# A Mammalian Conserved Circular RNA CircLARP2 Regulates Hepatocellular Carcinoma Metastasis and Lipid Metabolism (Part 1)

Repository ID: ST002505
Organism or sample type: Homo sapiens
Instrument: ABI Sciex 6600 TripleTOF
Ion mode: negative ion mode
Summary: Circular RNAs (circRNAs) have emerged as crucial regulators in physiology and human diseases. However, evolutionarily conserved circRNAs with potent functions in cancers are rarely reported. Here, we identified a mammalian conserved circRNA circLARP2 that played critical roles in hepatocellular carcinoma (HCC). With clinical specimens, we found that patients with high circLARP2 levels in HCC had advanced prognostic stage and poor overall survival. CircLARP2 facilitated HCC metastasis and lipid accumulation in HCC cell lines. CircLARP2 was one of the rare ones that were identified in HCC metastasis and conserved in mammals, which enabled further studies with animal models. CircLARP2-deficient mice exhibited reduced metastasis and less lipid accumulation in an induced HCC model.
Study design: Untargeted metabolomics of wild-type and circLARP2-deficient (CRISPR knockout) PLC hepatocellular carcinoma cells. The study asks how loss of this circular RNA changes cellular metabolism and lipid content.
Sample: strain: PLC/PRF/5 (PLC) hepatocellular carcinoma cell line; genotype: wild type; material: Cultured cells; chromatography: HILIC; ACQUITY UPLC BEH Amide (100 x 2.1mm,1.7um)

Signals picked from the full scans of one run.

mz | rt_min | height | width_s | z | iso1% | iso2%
810.2755 | 1.42 | 1.1e5 | 7 | - | - | -
552.3110 | 1.44 | 1.1e6 | 7 | 1 | 31 | -
640.3280 | 1.44 | 4.6e5 | 8 | 1 | 39 | -
680.3205 | 1.44 | 4.2e5 | 8 | 1 | 42 | -
748.3084 | 1.44 | 2.2e5 | 6 | - | - | -
742.2848 | 1.44 | 1.5e5 | 10 | - | - | -
609.4027 | 1.44 | 1.3e5 | 9 | - | - | -
416.3031 | 1.44 | 1.1e5 | 7 | - | - | -
367.2170 | 1.45 | 1.8e5 | 7 | - | - | -
378.2871 | 1.45 | 1.6e5 | 5 | - | - | -
602.3040 | 1.45 | 1.1e5 | 7 | - | - | -
253.2179 | 1.47 | 4.6e5 | 9 | 1 | 16 | -
566.3119 | 1.47 | 4.5e5 | 9 | 1 | 31 | -
621.3065 | 1.47 | 4.4e5 | 11 | 1 | 31 | -
606.3045 | 1.47 | 4.3e5 | 10 | 1 | 31 | -
327.2340 | 1.47 | 2.2e5 | 10 | - | - | -
722.2254 | 1.47 | 1.9e5 | 10 | 1 | 46 | -
728.2425 | 1.47 | 1.9e5 | 9 | - | - | -
262.1454 | 1.47 | 1.8e5 | 6 | - | - | -
506.2904 | 1.47 | 1.5e5 | 10 | - | - | -
736.2633 | 1.47 | 1.1e5 | 9 | - | - | -
592.2677 | 1.49 | 9.8e5 | 10 | 1 | 33 | -
620.2622 | 1.49 | 4.3e5 | 7 | 1 | 27 | -
660.2555 | 1.49 | 3.4e5 | 10 | 1 | 38 | -
654.2383 | 1.49 | 3.1e5 | 6 | - | - | -
656.3201 | 1.49 | 2.1e5 | 9 | - | - | -
571.2902 | 1.49 | 2.0e5 | 10 | - | - | -
674.2922 | 1.49 | 1.9e5 | 11 | 1 | 32 | -
442.3184 | 1.49 | 1.4e5 | 7 | - | - | -
750.2216 | 1.49 | 1.2e5 | 5 | - | - | -
616.3274 | 1.50 | 4.5e5 | 9 | 1 | 31 | -
362.2382 | 1.50 | 4.1e5 | 7 | - | - | -
688.2506 | 1.50 | 2.2e5 | 6 | - | - | -
682.2335 | 1.50 | 1.6e5 | 5 | - | - | -
337.2064 | 1.50 | 1.5e5 | 8 | - | - | -
496.3058 | 1.50 | 1.3e5 | 9 | - | - | -
381.3135 | 1.50 | 1.3e5 | 8 | - | - | -
790.2126 | 1.50 | 1.2e5 | 7 | - | - | -
226.8015 | 1.50 | 1.2e5 | 46 | - | - | -
804.2503 | 1.50 | 1.1e5 | 7 | - | - | -
339.2009 | 1.53 | 9.1e5 | 11 | 1 | 24 | -
597.3063 | 1.53 | 8.7e5 | 11 | 1 | 34 | -
528.3098 | 1.53 | 6.3e5 | 8 | 1 | 33 | -
478.2596 | 1.53 | 6.1e5 | 8 | 1 | 23 | -
582.2385 | 1.53 | 1.7e5 | 10 | - | - | -
518.2514 | 1.53 | 1.7e5 | 9 | - | - | -
221.1548 | 1.53 | 1.7e5 | 6 | - | - | -
539.2502 | 1.53 | 1.6e5 | 8 | - | - | -
224.8038 | 1.53 | 1.4e5 | 56 | - | - | -
529.2213 | 1.53 | 1.4e5 | 9 | - | - | -
724.3078 | 1.53 | 1.1e5 | 8 | - | - | -
360.7155 | 1.53 | 1.0e5 | 12 | - | - | -
450.2641 | 1.54 | 1.4e6 | 9 | 1 | 26 | -
303.2339 | 1.54 | 1.9e5 | 9 | - | - | -
630.2378 | 1.54 | 1.2e5 | 10 | - | - | -
568.2677 | 1.56 | 5.2e5 | 9 | 1 | 36 | -
554.3269 | 1.56 | 3.6e5 | 8 | 1 | 39 | -
483.2744 | 1.56 | 1.8e5 | 7 | - | - | -
596.2623 | 1.58 | 2.4e5 | 7 | 1 | 48 | -
522.2855 | 1.58 | 2.0e5 | 12 | - | - | -
636.2558 | 1.58 | 1.9e5 | 7 | - | - | -
592.3270 | 1.58 | 1.8e5 | 8 | 1 | 30 | -
642.3432 | 1.58 | 1.6e5 | 8 | - | - | -
632.3200 | 1.58 | 1.6e5 | 9 | 1 | 38 | -
343.2072 | 1.58 | 1.5e5 | 6 | - | - | -
456.2421 | 1.58 | 1.5e5 | 7 | - | - | -
682.3359 | 1.58 | 1.5e5 | 9 | - | - | -
698.2258 | 1.58 | 1.1e5 | 6 | - | - | -
658.2338 | 1.58 | 1.1e5 | 7 | - | - | -
504.3113 | 1.59 | 4.5e5 | 10 | 1 | 35 | -
526.3169 | 1.59 | 3.3e5 | 10 | 1 | 35 | -
381.2328 | 1.59 | 1.5e5 | 9 | - | - | -
319.2320 | 1.59 | 1.2e5 | 12 | - | - | -
704.2424 | 1.59 | 1.1e5 | 6 | - | - | -
526.2956 | 1.61 | 1.0e6 | 10 | 1 | 34 | 4
554.2908 | 1.61 | 5.2e5 | 9 | 1 | 35 | -
250.1456 | 1.61 | 2.9e5 | 7 | - | - | -
408.2534 | 1.61 | 2.3e5 | 9 | - | - | -
407.3291 | 1.61 | 1.5e5 | 7 | - | - | -
466.2956 | 1.61 | 1.1e5 | 11 | - | - | -
509.2901 | 1.63 | 1.1e6 | 10 | 1 | 26 | 7
544.2674 | 1.63 | 1.5e5 | 11 | 1 | 41 | -
594.2827 | 1.63 | 1.3e5 | 13 | - | - | -
215.8687 | 1.63 | 1.3e5 | 18 | - | - | -
476.2801 | 1.65 | 5.8e5 | 11 | 1 | 27 | -
504.2755 | 1.65 | 1.7e5 | 9 | - | - | -
368.8907 | 1.65 | 1.7e5 | 18 | - | - | -
430.8621 | 1.65 | 1.1e5 | 26 | - | - | -
436.8790 | 1.67 | 1.2e5 | 43 | - | - | -
286.9707 | 1.67 | 1.0e5 | 63 | - | - | -
552.3326 | 1.68 | 8.1e5 | 10 | 1 | 33 | -
284.2240 | 1.68 | 2.6e5 | 6 | 1 | 19 | -
249.1503 | 1.70 | 5.3e5 | 9 | 1 | 16 | -
510.3218 | 1.70 | 3.2e5 | 10 | 1 | 24 | -
492.3112 | 1.70 | 2.3e5 | 10 | 1 | 33 | -
623.3224 | 1.70 | 1.8e5 | 15 | 1 | 38 | -
450.3010 | 1.70 | 1.7e5 | 9 | - | - | -
462.8807 | 1.70 | 1.1e5 | 17 | - | - | -
590.3484 | 1.74 | 7.4e5 | 15 | 1 | 37 | 9
530.3263 | 1.74 | 1.9e5 | 11 | - | - | -
